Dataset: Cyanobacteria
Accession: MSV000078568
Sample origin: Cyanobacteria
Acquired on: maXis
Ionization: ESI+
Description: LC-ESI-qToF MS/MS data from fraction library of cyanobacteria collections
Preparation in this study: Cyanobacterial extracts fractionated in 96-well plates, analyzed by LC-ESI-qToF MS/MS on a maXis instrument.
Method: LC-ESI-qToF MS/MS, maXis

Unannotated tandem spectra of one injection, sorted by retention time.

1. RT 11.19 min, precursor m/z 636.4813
(201.1492, 29%)
(226.9502, 49%)
(272.1595, 28%)
(283.2628, 49%)
(362.9265, 100%)
(396.2156, 38%)
(430.9134, 60%)
(438.2247, 66%)
(569.3187, 81%)
(617.4587, 31%)
(629.4283, 33%)
(633.4610, 47%)
(634.4677, 68%)
(634.9170, 32%)

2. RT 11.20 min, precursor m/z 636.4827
(122.1108, 33%)
(158.9639, 94%)
(226.9515, 36%)
(283.2608, 61%)
(362.9240, 100%)
(420.2220, 47%)
(430.9063, 67%)
(470.0124, 34%)
(498.9102, 33%)
(569.3121, 46%)
(633.3978, 34%)
(634.4218, 67%)
(634.4683, 48%)
(634.5604, 34%)

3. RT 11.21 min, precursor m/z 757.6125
(244.1515, 55%)
(331.1997, 53%)
(335.2282, 55%)
(379.3752, 53%)
(487.3893, 61%)
(488.8642, 60%)
(557.3876, 53%)
(736.7121, 53%)
(753.5508, 52%)
(754.4858, 56%)
(754.5872, 74%)
(755.4541, 79%)
(755.5964, 57%)
(757.6180, 100%)

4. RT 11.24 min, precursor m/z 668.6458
(158.9716, 13%)
(226.9528, 13%)
(234.1584, 22%)
(235.1284, 10%)
(275.1614, 100%)
(277.2153, 13%)
(307.2625, 22%)
(345.2425, 10%)
(346.2451, 30%)
(347.2538, 15%)
(362.9229, 15%)
(389.2772, 15%)
(515.4355, 16%)
(627.5296, 62%)

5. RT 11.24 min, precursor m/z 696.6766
(218.1248, 43%)
(258.1575, 23%)
(259.1300, 100%)
(260.1333, 41%)
(298.2385, 67%)
(305.2501, 32%)
(306.2574, 21%)
(311.2944, 33%)
(324.2663, 35%)
(368.3134, 25%)
(369.2402, 41%)
(369.3240, 32%)
(539.4398, 24%)
(652.5345, 30%)

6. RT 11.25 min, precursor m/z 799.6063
(185.0476, 40%)
(226.9503, 45%)
(226.9891, 29%)
(329.1492, 29%)
(335.2534, 53%)
(336.2635, 32%)
(337.2659, 39%)
(465.2097, 30%)
(519.2891, 80%)
(520.2867, 63%)
(521.3050, 100%)
(636.4280, 48%)
(795.5562, 33%)
(797.5370, 35%)

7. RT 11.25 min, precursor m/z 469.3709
(97.9816, 30%)
(128.9549, 34%)
(172.1136, 100%)
(173.1110, 34%)
(215.0820, 28%)
(227.2020, 32%)
(245.0819, 29%)
(265.9608, 56%)
(427.2878, 32%)
(453.2736, 31%)
(466.5304, 30%)
(466.8378, 39%)
(467.0941, 36%)
(467.3163, 32%)

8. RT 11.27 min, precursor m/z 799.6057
(137.1324, 23%)
(158.9642, 24%)
(164.9184, 21%)
(185.0406, 19%)
(337.2703, 23%)
(519.2948, 100%)
(520.3013, 21%)
(521.3093, 80%)
(522.3135, 48%)
(736.5098, 21%)
(796.5468, 23%)
(796.5871, 25%)
(797.5099, 19%)
(797.5474, 36%)

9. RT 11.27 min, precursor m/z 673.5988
(234.1588, 30%)
(235.1313, 8%)
(247.1655, 7%)
(275.1613, 100%)
(276.1645, 17%)
(345.2393, 12%)
(346.2468, 18%)
(347.2552, 15%)
(515.4458, 7%)
(608.4843, 6%)
(627.5310, 46%)
(628.5353, 20%)
(629.5353, 8%)
(670.4604, 8%)

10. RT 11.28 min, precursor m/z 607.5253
(184.8881, 40%)
(200.9489, 42%)
(203.1496, 39%)
(208.1349, 49%)
(275.2047, 49%)
(291.1939, 41%)
(305.2100, 40%)
(331.1904, 45%)
(333.2020, 64%)
(404.9153, 64%)
(520.5847, 76%)
(545.4763, 41%)
(563.3571, 46%)
(605.4269, 100%)

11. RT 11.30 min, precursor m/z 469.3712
(108.0802, 30%)
(116.0532, 29%)
(172.1139, 100%)
(173.1243, 35%)
(174.0498, 31%)
(176.8993, 29%)
(275.1255, 29%)
(311.1066, 32%)
(316.1744, 31%)
(375.2854, 28%)
(391.3245, 28%)
(427.2744, 35%)
(466.8159, 31%)
(469.3773, 66%)

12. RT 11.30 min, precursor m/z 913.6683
(469.3284, 19%)
(494.5631, 100%)
(495.5701, 60%)
(496.5714, 11%)
(632.3298, 15%)
(662.1497, 9%)
(685.3986, 16%)
(752.5442, 10%)
(779.5134, 12%)
(909.6383, 11%)
(910.6489, 19%)
(911.5933, 14%)
(911.6567, 10%)
(913.6766, 10%)
